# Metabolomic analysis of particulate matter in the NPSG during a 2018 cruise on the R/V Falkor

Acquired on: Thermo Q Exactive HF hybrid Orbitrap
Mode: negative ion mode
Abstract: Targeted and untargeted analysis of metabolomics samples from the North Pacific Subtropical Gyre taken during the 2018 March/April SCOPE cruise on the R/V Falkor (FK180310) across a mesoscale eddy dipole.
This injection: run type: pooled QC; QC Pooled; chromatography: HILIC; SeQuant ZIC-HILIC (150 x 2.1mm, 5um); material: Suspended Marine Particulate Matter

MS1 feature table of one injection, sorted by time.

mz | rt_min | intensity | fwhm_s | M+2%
214.153 | 3.47 | 9.9e4 | 9 | -
183.102 | 3.47 | 9.0e4 | 5 | -
96.987 | 3.47 | 9.0e4 | 11 | -
115.075 | 3.49 | 5.2e5 | 337 | -
61.027 | 3.50 | 2.7e5 | 13 | -
231.124 | 3.50 | 1.3e5 | 23 | -
393.214 | 3.50 | 9.8e4 | 16 | -
186.007 | 3.50 | 9.1e4 | 6 | -
299.150 | 3.52 | 1.6e5 | 46 | -
359.172 | 3.52 | 1.1e5 | 16 | -
134.046 | 3.54 | 3.0e5 | 34 | -
345.156 | 3.54 | 1.6e5 | 61 | -
111.019 | 3.54 | 1.5e5 | 10 | -
61.017 | 3.55 | 6.0e5 | 7 | -
124.998 | 3.55 | 1.5e5 | 68 | -
290.133 | 3.55 | 1.1e5 | 29 | -
227.451 | 3.57 | 2.1e5 | 75 | -
331.140 | 3.57 | 1.4e5 | 133 | -
301.166 | 3.57 | 1.3e5 | 37 | -
199.061 | 3.57 | 8.6e4 | 12 | -
183.066 | 3.57 | 8.2e4 | 12 | -
60.016 | 3.58 | 1.4e5 | 9 | -
405.214 | 3.58 | 1.3e5 | 11 | -
99.019 | 3.58 | 1.1e5 | 5 | -
145.983 | 3.58 | 1.0e5 | 7 | -
138.066 | 3.60 | 1.4e5 | 5 | -
102.055 | 3.60 | 1.0e5 | 16 | -
150.067 | 3.61 | 2.3e5 | 27 | -
247.119 | 3.61 | 1.8e5 | 16 | -
227.092 | 3.61 | 1.7e5 | 42 | -
125.035 | 3.61 | 1.6e5 | 9 | -
134.960 | 3.61 | 1.4e5 | 12 | -
118.040 | 3.63 | 2.4e5 | 11 | -
203.056 | 3.63 | 1.4e5 | 14 | -
138.019 | 3.63 | 1.1e5 | 5 | -
110.975 | 3.64 | 1.4e5 | 13 | -
319.140 | 3.64 | 1.3e5 | 27 | -
237.125 | 3.66 | 3.7e5 | 249 | -
119.034 | 3.67 | 1.6e5 | 36 | -
96.008 | 3.67 | 1.4e5 | 19 | -
400.868 | 3.67 | 1.2e5 | 23 | -
205.108 | 3.67 | 1.1e5 | 7 | -
167.071 | 3.67 | 9.8e4 | 8 | -
331.140 | 3.70 | 1.6e5 | 190 | -
336.328 | 3.70 | 1.4e5 | 36 | -
239.140 | 3.70 | 1.3e5 | 29 | -
287.151 | 3.70 | 9.5e4 | 8 | -
249.098 | 3.72 | 1.7e5 | 90 | -
405.214 | 3.73 | 1.9e5 | 32 | -
61.004 | 3.73 | 1.7e5 | 13 | -
247.082 | 3.73 | 1.3e5 | 40 | -
169.086 | 3.73 | 1.1e5 | 27 | -
299.114 | 3.75 | 1.5e5 | 44 | -
261.135 | 3.75 | 1.3e5 | 79 | -
100.039 | 3.75 | 1.3e5 | 16 | -
260.123 | 3.75 | 1.1e5 | 5 | -
293.161 | 3.75 | 9.8e4 | 7 | -
229.072 | 3.75 | 9.0e4 | 12 | -
155.107 | 3.75 | 6.7e4 | 9 | -
349.187 | 3.76 | 1.2e5 | 15 | -
92.024 | 3.78 | 3.3e5 | 7 | -
82.029 | 3.78 | 3.2e5 | 13 | -
65.997 | 3.78 | 2.9e5 | 15 | -
301.130 | 3.78 | 1.7e5 | 120 | -
138.066 | 3.78 | 1.5e5 | 9 | -
132.983 | 3.78 | 1.4e5 | 53 | -
363.167 | 3.78 | 1.4e5 | 36 | -
60.016 | 3.78 | 1.3e5 | 9 | -
141.055 | 3.78 | 9.2e4 | 14 | -
65.013 | 3.79 | 3.3e5 | 8 | -
61.027 | 3.79 | 2.5e5 | 22 | -
95.024 | 3.79 | 2.0e5 | 14 | -
124.051 | 3.79 | 2.0e5 | 15 | -
245.140 | 3.79 | 1.8e5 | 43 | -
99.019 | 3.79 | 1.7e5 | 11 | -
562.875 | 3.79 | 1.7e5 | 50 | -
110.035 | 3.79 | 1.6e5 | 25 | -
77.968 | 3.79 | 1.2e5 | 7 | -
134.071 | 3.79 | 1.2e5 | 5 | -
387.204 | 3.79 | 1.0e5 | 7 | -
60.870 | 3.81 | 6.3e5 | 15 | -
303.145 | 3.81 | 2.0e5 | 10 | -
283.119 | 3.81 | 1.0e5 | 6 | -
471.943 | 3.84 | 2.3e5 | 7 | -
203.056 | 3.84 | 1.5e5 | 12 | -
125.899 | 3.84 | 1.2e5 | 22 | -
325.185 | 3.85 | 1.2e5 | 24 | -
231.124 | 3.85 | 1.1e5 | 6 | -
60.957 | 3.87 | 3.3e5 | 45 | -
125.035 | 3.87 | 1.2e5 | 8 | -
171.067 | 3.88 | 3.2e5 | 5 | -
227.450 | 3.88 | 2.1e5 | 32 | -
133.051 | 3.88 | 2.0e5 | 6 | -
163.062 | 3.88 | 1.8e5 | 28 | -
222.915 | 3.88 | 1.0e5 | 7 | -
260.123 | 3.90 | 1.1e5 | 6 | -
391.198 | 3.92 | 2.2e5 | 17 | -
82.953 | 3.92 | 1.3e5 | 16 | -
123.044 | 3.92 | 1.2e5 | 24 | -
61.036 | 3.93 | 2.3e5 | 105 | -
111.044 | 3.95 | 1.6e5 | 25 | -
78.918 | 3.95 | 1.3e5 | 16 | -
60.016 | 3.95 | 1.1e5 | 6 | -
153.091 | 3.95 | 1.1e5 | 13 | -
61.002 | 3.96 | 5.7e5 | 5 | -
199.061 | 3.96 | 9.7e4 | 5 | -
145.086 | 3.96 | 6.9e4 | 6 | -
87.044 | 3.98 | 4.7e5 | 156 | -
93.000 | 3.98 | 2.1e5 | 12 | -
61.026 | 3.99 | 1.9e5 | 8 | -
301.166 | 3.99 | 1.2e5 | 9 | -
287.151 | 3.99 | 1.1e5 | 6 | -
189.113 | 3.99 | 9.0e4 | 8 | -
260.123 | 4.02 | 1.2e5 | 17 | -
139.076 | 4.02 | 8.9e4 | 9 | -
145.983 | 4.04 | 1.2e5 | 14 | -
61.009 | 4.05 | 1.9e5 | 64 | -
60.974 | 4.05 | 1.4e5 | 8 | -
105.935 | 4.05 | 1.2e5 | 16 | -
125.899 | 4.05 | 1.1e5 | 35 | -
138.019 | 4.05 | 1.1e5 | 10 | -
290.133 | 4.07 | 1.2e5 | 10 | -
158.008 | 4.07 | 8.2e4 | 6 | -
179.087 | 4.08 | 6.3e5 | 19 | -
71.013 | 4.08 | 5.3e5 | 27 | -
243.088 | 4.08 | 1.7e5 | 68 | -
213.113 | 4.08 | 1.4e5 | 6 | -
166.050 | 4.08 | 1.3e5 | 26 | -
127.076 | 4.08 | 9.6e4 | 9 | -
216.096 | 4.08 | 9.6e4 | 14 | -
124.001 | 4.10 | 8.1e4 | 10 | -
61.002 | 4.11 | 5.7e5 | 4 | -
562.875 | 4.11 | 1.4e5 | 48 | -
257.940 | 4.11 | 1.3e5 | 15 | -
331.177 | 4.13 | 1.7e5 | 122 | -
261.099 | 4.13 | 1.5e5 | 61 | -
60.016 | 4.13 | 1.4e5 | 9 | -
255.124 | 4.13 | 9.8e4 | 13 | -
60.870 | 4.14 | 4.5e5 | 7 | -
227.202 | 4.16 | 1.5e5 | 15 | -
333.156 | 4.17 | 4.5e5 | 138 | -
178.080 | 4.19 | 8.4e4 | 9 | -
122.060 | 4.20 | 1.3e5 | 9 | -
345.156 | 4.20 | 1.3e5 | 13 | -
113.060 | 4.22 | 2.5e5 | 109 | -
60.974 | 4.22 | 1.6e5 | 8 | -
245.140 | 4.22 | 1.6e5 | 39 | -
235.082 | 4.22 | 1.5e5 | 24 | -
299.151 | 4.22 | 1.4e5 | 21 | -
60.967 | 4.23 | 5.5e5 | 6 | -
61.027 | 4.23 | 2.7e5 | 21 | -
217.072 | 4.23 | 1.5e5 | 10 | -
239.140 | 4.23 | 1.2e5 | 12 | -
403.198 | 4.23 | 1.2e5 | 7 | -
189.113 | 4.23 | 1.1e5 | 7 | -
199.061 | 4.23 | 7.3e4 | 11 | -
61.009 | 4.25 | 1.8e5 | 39 | -
164.071 | 4.25 | 1.1e5 | 20 | -
148.051 | 4.26 | 5.7e5 | 5 | -
65.997 | 4.26 | 5.5e5 | 5 | -
68.013 | 4.26 | 5.3e5 | 6 | -
120.056 | 4.26 | 4.8e5 | 10 | -
134.035 | 4.26 | 4.4e5 | 8 | -
131.035 | 4.26 | 4.3e5 | 8 | -
150.067 | 4.26 | 3.9e5 | 5 | -
136.051 | 4.26 | 3.8e5 | 5 | -
130.040 | 4.26 | 3.7e5 | 9 | -
121.051 | 4.26 | 3.7e5 | 9 | -
105.045 | 4.26 | 3.4e5 | 12 | -
186.078 | 4.26 | 3.4e5 | 6 | -
284.268 | 4.26 | 3.2e5 | 136 | -
110.035 | 4.26 | 3.2e5 | 8 | -
122.035 | 4.26 | 3.2e5 | 6 | -
124.051 | 4.26 | 3.0e5 | 7 | -
114.019 | 4.26 | 2.7e5 | 10 | -
133.051 | 4.26 | 2.7e5 | 6 | -
99.019 | 4.26 | 2.6e5 | 5 | -
147.066 | 4.26 | 2.3e5 | 33 | -
93.008 | 4.26 | 2.2e5 | 4 | -
138.066 | 4.26 | 1.8e5 | 18 | -
96.008 | 4.26 | 1.8e5 | 11 | -
60.974 | 4.26 | 1.8e5 | 6 | -
146.072 | 4.26 | 1.7e5 | 8 | -
283.119 | 4.26 | 1.6e5 | 16 | -
144.056 | 4.26 | 1.4e5 | 10 | -
166.050 | 4.26 | 1.4e5 | 17 | -
113.035 | 4.26 | 9.7e4 | 7 | -
227.449 | 4.28 | 1.9e5 | 14 | -
82.029 | 4.30 | 6.1e5 | 5 | -
81.045 | 4.30 | 3.9e5 | 7 | -
123.055 | 4.30 | 3.7e5 | 5 | -
163.062 | 4.30 | 3.6e5 | 6 | -
111.055 | 4.30 | 3.1e5 | 5 | -
162.067 | 4.30 | 2.1e5 | 7 | -
349.188 | 4.30 | 1.7e5 | 19 | -
111.019 | 4.30 | 1.6e5 | 28 | -
198.078 | 4.30 | 1.3e5 | 9 | -
149.046 | 4.30 | 1.2e5 | 5 | -
139.076 | 4.30 | 9.7e4 | 11 | -
165.019 | 4.33 | 1.2e5 | 11 | -
